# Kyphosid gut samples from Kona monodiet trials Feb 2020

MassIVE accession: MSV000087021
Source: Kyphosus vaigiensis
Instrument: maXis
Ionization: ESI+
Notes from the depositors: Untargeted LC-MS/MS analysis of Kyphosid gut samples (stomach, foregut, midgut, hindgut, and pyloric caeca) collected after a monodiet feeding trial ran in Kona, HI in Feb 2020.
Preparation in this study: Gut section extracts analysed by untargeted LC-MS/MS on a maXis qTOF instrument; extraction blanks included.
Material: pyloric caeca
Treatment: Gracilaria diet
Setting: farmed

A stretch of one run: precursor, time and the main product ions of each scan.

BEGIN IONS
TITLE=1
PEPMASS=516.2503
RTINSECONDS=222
86.0869 71
102.0466 39
120.0726 37
129.0955 100
130.0427 24
136.0695 43
143.1117 31
171.1079 36
183.1088 32
185.1605 36
187.1027 53
201.1204 62
203.0974 23
213.0830 39
213.1567 37
215.1343 27
217.0801 23
226.1156 29
229.1149 45
229.1520 83
244.1271 26
302.1469 39
END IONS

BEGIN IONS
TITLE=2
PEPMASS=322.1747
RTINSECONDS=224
84.0346 4
84.0712 3
86.0859 5
110.0628 4
115.0810 3
120.0733 100
121.0764 8
129.0957 83
130.0985 8
156.0699 4
157.0950 3
166.0807 14
END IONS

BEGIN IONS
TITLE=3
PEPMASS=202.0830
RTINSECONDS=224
84.0703 9
115.0474 13
116.0542 5
117.0502 14
120.0728 7
132.0745 11
136.0551 7
142.0594 12
143.0657 36
144.0389 38
144.0677 6
145.0458 45
160.0710 100
170.0547 15
END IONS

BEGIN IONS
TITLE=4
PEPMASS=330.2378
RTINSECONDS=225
84.0717 5
86.0868 64
87.0456 6
102.0487 4
110.0628 12
120.0732 13
128.1001 5
129.0957 13
130.0597 9
132.0957 7
136.0684 5
141.0951 6
147.1045 4
156.0710 7
159.0851 7
171.1442 100
173.1239 44
177.0957 6
185.1601 15
199.1398 19
231.1676 7
286.1098 7
END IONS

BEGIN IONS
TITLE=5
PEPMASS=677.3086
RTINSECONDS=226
130.0428 5
136.0691 6
147.0707 26
173.1234 8
185.0865 6
201.1200 11
217.0811 6
225.0950 28
227.0990 14
229.1169 7
229.1505 7
244.1268 100
245.0734 6
245.1297 17
314.1326 7
331.1601 13
373.1503 6
411.1774 13
482.2115 5
557.2574 9
558.2579 7
597.2419 13
END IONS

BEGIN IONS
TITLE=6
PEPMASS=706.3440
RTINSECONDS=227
86.0868 17
104.0442 18
143.1124 14
148.0550 32
171.1087 14
173.1236 100
189.0658 15
201.1198 96
228.1314 33
246.0882 78
261.1426 31
331.1792 56
359.1740 33
375.1865 34
428.1977 22
446.2072 16
506.2273 60
507.2305 15
531.2946 16
541.2781 15
559.2899 17
706.3431 43
END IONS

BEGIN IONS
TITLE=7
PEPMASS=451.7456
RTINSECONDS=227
86.0869 49
102.0466 11
110.0634 12
120.0735 100
129.0962 15
136.0687 19
157.0915 12
159.0853 10
166.0825 11
171.0714 14
173.0878 19
185.0891 12
189.0829 11
197.1253 21
207.1059 13
215.1359 56
229.1520 20
268.1259 17
286.1728 16
304.1465 14
308.1567 16
326.1685 23
END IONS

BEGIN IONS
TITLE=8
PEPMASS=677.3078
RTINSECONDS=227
86.0871 8
120.0730 6
136.0696 6
147.0705 24
157.0925 5
159.0865 8
169.0912 5
197.0998 6
201.1198 7
225.0958 36
227.1007 17
229.1167 8
244.1270 100
245.1283 17
287.1352 6
314.1339 9
331.1612 17
373.1501 6
411.1793 19
482.2165 8
557.2550 6
597.2438 12
END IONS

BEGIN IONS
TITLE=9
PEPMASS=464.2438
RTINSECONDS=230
86.0873 100
110.0641 25
120.0737 96
127.0800 50
129.0956 41
130.0441 34
136.0702 64
143.1120 24
147.0709 63
155.0765 41
157.0932 20
159.0877 21
173.1238 43
187.0675 30
187.1048 41
201.1195 49
215.0995 29
215.1349 20
227.1027 20
229.1168 44
244.1265 100
301.1518 22
END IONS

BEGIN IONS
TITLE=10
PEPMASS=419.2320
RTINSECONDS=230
84.0338 5
86.0868 32
87.0901 5
102.0491 6
110.0636 10
120.0729 17
129.0961 8
143.1122 100
144.1152 12
150.0530 32
156.0705 5
157.1295 6
159.0882 13
159.1076 13
171.1078 27
173.1235 12
185.1595 6
187.1020 8
200.1374 7
201.1208 9
226.1171 5
249.1240 18
END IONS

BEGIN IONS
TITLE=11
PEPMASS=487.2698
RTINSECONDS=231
86.0869 100
110.0631 25
120.0735 39
129.0954 19
136.0694 21
143.1122 24
147.0712 15
159.0857 17
172.1086 15
173.1241 21
183.1100 15
185.1239 12
185.1606 25
196.1426 12
197.1251 15
199.1759 16
201.1202 72
213.1586 12
217.1329 13
229.1149 41
255.1064 14
263.1389 19
END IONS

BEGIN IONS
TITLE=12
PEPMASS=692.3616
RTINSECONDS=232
86.0879 13
120.0735 44
127.0798 13
136.0704 18
165.0973 31
169.0931 26
186.1191 73
187.1397 82
203.0993 53
209.0881 15
214.1161 25
215.1011 14
215.1358 100
216.1385 14
227.0989 16
244.1625 28
276.1328 53
284.1254 13
313.1495 15
362.2077 30
379.2348 24
490.2652 28
END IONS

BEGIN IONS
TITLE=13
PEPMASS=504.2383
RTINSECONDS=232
84.0348 16
86.0877 56
120.0751 19
129.0949 24
130.0583 18
132.0744 14
136.0694 48
159.0864 100
173.1237 31
185.0872 17
187.1022 14
197.1247 19
213.0845 26
215.1360 18
223.1051 93
224.1075 17
229.1151 18
251.0994 31
287.1352 19
289.1168 29
306.1449 18
380.1461 21
END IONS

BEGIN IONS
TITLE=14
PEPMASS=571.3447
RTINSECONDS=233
86.0869 9
120.0740 5
129.0960 14
132.0957 3
136.0686 5
157.0919 19
169.1286 4
183.1451 4
185.0882 9
185.1602 8
187.1032 17
199.1044 3
209.0882 5
211.1415 4
213.1564 6
215.1357 3
229.1520 100
230.1551 15
256.1634 13
316.1851 19
317.1884 4
343.1963 14
END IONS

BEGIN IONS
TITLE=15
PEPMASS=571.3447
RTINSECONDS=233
86.0868 11
120.0735 9
129.0958 18
132.0948 7
136.0691 10
157.0916 19
183.1448 6
185.0887 6
185.1602 15
186.0851 5
187.1029 16
197.1249 7
209.0893 8
213.1564 10
215.1342 6
229.1517 100
230.1559 14
256.1645 10
257.1205 6
316.1860 14
340.1876 5
343.1968 11
END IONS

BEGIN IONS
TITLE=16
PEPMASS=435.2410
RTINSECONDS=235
86.0866 51
110.0634 54
116.0634 12
120.0739 60
128.0996 11
129.0953 29
136.0697 27
143.1110 17
157.0913 9
159.0743 10
169.1279 10
171.1088 12
173.1239 100
174.1246 12
187.0670 26
187.1409 17
188.0681 11
201.1216 22
239.1133 27
257.1228 25
263.1371 12
300.1529 12
END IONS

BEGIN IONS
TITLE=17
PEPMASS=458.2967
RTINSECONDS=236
86.0869 100
110.0630 9
115.0787 13
120.0735 20
129.0943 16
136.0695 13
143.0758 20
155.1131 17
173.1236 12
183.1088 8
185.1601 13
187.1396 10
197.1239 8
199.1765 26
200.1357 16
201.1182 16
203.1353 11
227.1733 15
228.1327 11
229.1520 75
230.1540 10
256.1620 25
END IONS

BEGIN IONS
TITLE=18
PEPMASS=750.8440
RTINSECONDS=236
120.0739 25
136.0688 20
147.0709 28
173.1245 29
187.1037 11
189.0833 32
199.1043 12
201.1197 12
215.1354 18
217.0786 69
227.1000 33
228.1307 12
244.1260 100
245.1279 22
308.1976 13
331.1616 21
346.1241 87
347.1243 12
372.1711 13
521.7453 13
552.3018 32
557.2535 12
END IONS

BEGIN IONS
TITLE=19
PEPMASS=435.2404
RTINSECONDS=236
84.0712 15
86.0867 82
102.0464 13
110.0635 56
120.0734 59
128.1004 11
129.0951 29
136.0689 19
143.1121 16
159.0763 10
162.0180 11
166.0566 11
171.1080 16
173.1234 100
174.1283 9
183.1057 11
185.0903 11
187.0672 18
201.1196 28
223.1524 9
239.1119 21
257.1226 31
END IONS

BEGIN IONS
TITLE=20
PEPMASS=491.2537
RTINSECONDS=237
86.0870 50
102.0479 16
104.0435 22
120.0743 51
129.0962 23
132.0943 38
136.0689 28
155.1125 94
183.1096 16
188.0693 16
197.1239 36
200.1362 18
201.1205 25
203.1173 100
215.1356 40
217.1344 18
229.1513 20
231.1135 19
233.0932 25
243.1322 69
247.1110 16
261.0883 19
END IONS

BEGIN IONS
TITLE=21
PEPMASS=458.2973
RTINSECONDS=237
86.0870 100
110.0640 17
120.0736 22
129.0965 22
136.0693 11
143.1106 12
155.1124 29
156.0712 11
157.1267 13
173.1236 39
183.1087 14
185.1599 37
199.1764 36
200.1363 18
201.1193 27
213.1555 12
215.1361 14
227.1713 15
228.1303 13
229.1515 66
230.1555 19
243.1330 12
END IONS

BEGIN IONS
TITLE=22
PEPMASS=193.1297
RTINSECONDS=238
91.0444 3
107.0409 6
120.0742 3
122.0510 5
122.0892 5
133.0830 4
134.0916 4
135.0390 11
136.1059 21
148.0686 4
148.1057 8
150.0858 32
164.1015 100
165.1042 8
176.1018 11
193.1305 18
END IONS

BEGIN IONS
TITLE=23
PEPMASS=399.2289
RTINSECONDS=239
84.0349 9
86.0868 100
110.0627 8
116.0633 23
120.0733 16
129.0943 13
130.0441 22
132.0949 14
136.0685 21
143.1115 97
147.0714 10
155.0778 14
159.0860 9
167.0774 8
171.1084 23
185.1604 56
187.1428 10
189.1205 14
212.0992 18
229.1531 26
230.1544 7
256.1447 6
END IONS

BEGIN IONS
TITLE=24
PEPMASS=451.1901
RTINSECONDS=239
86.0869 31
110.0641 27
120.0737 100
121.0778 8
126.0489 7
127.0816 5
129.0961 13
136.0694 14
143.1118 18
155.0815 6
166.0573 6
171.1084 6
173.1257 6
183.1442 6
197.1258 4
201.1199 16
207.1217 5
233.1603 7
235.1196 6
263.1370 8
276.1419 7
294.1538 12
END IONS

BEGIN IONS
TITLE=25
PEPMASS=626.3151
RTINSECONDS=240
86.0871 21
120.0737 9
136.0695 28
157.0927 5
157.1277 6
165.0497 5
182.0776 9
187.1401 8
197.1240 10
201.1199 16
215.1364 7
217.0778 8
229.1151 19
251.1008 17
279.0952 7
297.1065 6
312.1552 6
330.1646 11
342.2012 6
541.0065 10
623.0323 100
624.0339 23
END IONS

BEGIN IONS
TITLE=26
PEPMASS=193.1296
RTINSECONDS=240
107.0412 3
122.0533 6
134.0900 5
136.1055 15
148.1064 7
150.0860 25
164.1018 100
165.1027 8
176.1022 13
193.1309 12
END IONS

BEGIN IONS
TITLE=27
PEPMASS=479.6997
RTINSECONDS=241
86.0870 16
110.0636 33
120.0730 100
121.0769 9
136.0691 14
155.0744 6
159.0864 15
166.0541 7
173.1228 9
177.0979 35
187.0813 8
187.1411 17
188.1428 6
197.1246 6
201.1208 10
207.1117 8
215.1353 8
229.1139 7
229.1516 7
235.1160 22
263.1367 9
346.1178 8
END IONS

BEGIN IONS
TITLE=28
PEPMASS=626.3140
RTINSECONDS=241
86.0870 14
102.0473 3
120.0729 8
129.0950 7
136.0694 16
159.0865 4
182.0762 4
184.0709 3
189.0839 3
201.1206 10
215.1357 5
217.0775 4
229.1157 8
251.1019 5
297.1056 4
478.9933 4
541.0098 11
542.0085 4
559.0220 3
622.0275 4
623.0325 100
624.0350 28
END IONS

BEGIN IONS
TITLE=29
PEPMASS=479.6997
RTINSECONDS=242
84.0709 9
86.0873 26
110.0631 29
120.0738 100
121.0782 11
129.0959 9
136.0687 21
159.0856 10
166.0535 9
177.0974 41
184.0682 9
187.1033 9
187.1399 28
201.1188 9
207.1161 14
215.1364 22
229.1526 22
235.1165 17
236.1201 9
263.1385 10
274.1085 8
346.1188 10
END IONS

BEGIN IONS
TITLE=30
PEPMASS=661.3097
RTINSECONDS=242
86.0870 100
120.0744 52
129.0955 43
143.1120 86
159.0861 87
167.0757 29
171.1087 55
183.1451 27
187.1403 19
197.1247 19
201.1213 32
215.1375 34
229.1149 20
229.1508 30
232.1086 28
233.1620 19
242.0941 20
258.1429 25
260.1047 35
272.1741 36
417.1409 22
446.1849 34
END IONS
